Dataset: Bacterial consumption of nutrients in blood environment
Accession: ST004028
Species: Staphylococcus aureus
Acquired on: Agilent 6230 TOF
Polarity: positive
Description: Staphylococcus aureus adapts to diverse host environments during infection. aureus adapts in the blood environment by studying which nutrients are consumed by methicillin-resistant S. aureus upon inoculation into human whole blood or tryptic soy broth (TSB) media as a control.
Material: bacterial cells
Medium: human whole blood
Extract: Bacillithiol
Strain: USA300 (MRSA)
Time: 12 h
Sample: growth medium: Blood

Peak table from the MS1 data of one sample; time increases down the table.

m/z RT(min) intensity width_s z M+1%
464.775 13.98 1.6e4 15 2 45
76.040 13.98 1.5e4 8 - -
309.144 13.98 1.1e4 6 - -
203.102 13.98 8.3e3 7 - -
113.049 13.98 7.9e3 17 - -
295.207 14.02 1.7e4 57 - -
228.199 14.02 1.1e4 136 - -
789.370 14.02 8.8e3 60 - -
633.346 14.02 8.2e3 9 - -
302.972 14.03 9.2e3 10 - -
714.806 14.07 2.1e4 8 - -
714.883 14.07 1.9e4 44 - -
236.102 14.07 1.0e4 6 - -
283.104 14.08 1.7e4 66 - -
410.998 14.08 9.0e3 4 - -
76.038 14.10 1.7e4 35 - -
302.969 14.10 8.9e3 22 - -
200.032 14.10 7.9e3 8 - -
952.512 14.12 1.7e4 142 - -
281.150 14.12 1.0e4 8 - -
238.120 14.12 8.3e3 8 - -
171.089 14.13 1.4e4 95 - -
327.131 14.13 1.2e4 30 - -
513.293 14.13 8.7e3 13 - -
293.145 14.15 1.8e4 8 - -
450.856 14.15 1.6e4 14 - -
783.500 14.15 1.2e4 20 - -
285.103 14.15 1.2e4 8 - -
451.053 14.15 1.1e4 13 - -
350.327 14.15 1.1e4 14 - -
563.314 14.17 1.5e4 15 - -
450.655 14.17 1.2e4 15 - -
327.124 14.17 1.2e4 22 - -
563.062 14.17 1.1e4 14 2 96
262.100 14.17 9.3e3 23 - -
151.627 14.18 1.1e4 19 - -
781.780 14.18 8.3e3 29 - -
781.690 14.20 8.7e3 9 - -
216.073 14.20 8.5e3 7 - -
247.193 14.22 1.5e4 24 - -
285.107 14.22 1.2e4 5 - -
238.116 14.22 8.1e3 14 - -
153.074 14.22 8.1e3 60 - -
235.116 14.23 1.5e4 10 - -
322.194 14.23 1.4e4 11 - -
1071.576 14.23 9.0e3 50 - -
159.000 14.23 8.7e3 9 - -
288.112 14.23 8.1e3 42 - -
1071.326 14.23 7.8e3 21 - -
952.624 14.25 1.8e4 139 - -
249.108 14.25 1.4e4 77 - -
714.965 14.25 1.4e4 92 - -
233.083 14.25 1.3e4 13 - -
309.140 14.25 1.2e4 38 - -
189.060 14.25 1.1e4 147 - -
198.113 14.25 1.1e4 30 - -
115.081 14.25 1.0e4 52 - -
952.733 14.27 1.6e4 151 - -
198.116 14.27 1.2e4 10 - -
297.281 14.28 1.1e4 21 - -
783.236 14.28 9.0e3 30 - -
251.122 14.32 2.2e4 23 - -
322.189 14.32 1.5e4 14 - -
277.141 14.32 8.7e3 8 - -
127.033 14.33 3.6e4 74 - -
127.069 14.33 2.7e4 77 - -
293.149 14.33 1.8e4 31 - -
290.235 14.33 1.0e4 17 - -
222.116 14.35 1.1e4 8 - -
281.145 14.37 1.1e4 45 - -
952.953 14.37 1.0e4 117 - -
607.321 14.37 9.1e3 16 - -
269.115 14.38 3.6e4 14 - -
295.159 14.38 2.8e4 16 - -
271.111 14.38 1.8e4 100 - -
287.094 14.38 1.6e4 153 - -
225.210 14.38 1.5e4 18 - -
307.113 14.38 1.4e4 7 - -
486.263 14.38 9.4e3 21 - -
232.107 14.38 9.4e3 61 - -
857.749 14.40 1.7e4 10 - -
196.091 14.40 1.3e4 26 - -
172.030 14.40 9.9e3 18 - -
486.060 14.40 9.4e3 13 - -
233.081 14.42 1.2e4 10 - -
857.757 14.43 1.9e4 153 - -
182.071 14.43 1.6e4 11 - -
84.995 14.43 1.5e4 6 - -
756.290 14.43 9.0e3 9 - -
238.120 14.43 8.2e3 13 - -
191.059 14.43 7.8e3 14 - -
263.171 14.45 9.2e3 54 - -
952.393 14.47 1.7e4 109 - -
407.556 14.47 1.5e4 16 - -
489.464 14.47 1.1e4 15 - -
297.148 14.47 9.2e3 11 - -
307.265 14.48 1.4e4 9 - -
285.102 14.48 1.1e4 9 - -
262.101 14.48 9.0e3 32 - -
550.683 14.48 7.9e3 11 - -
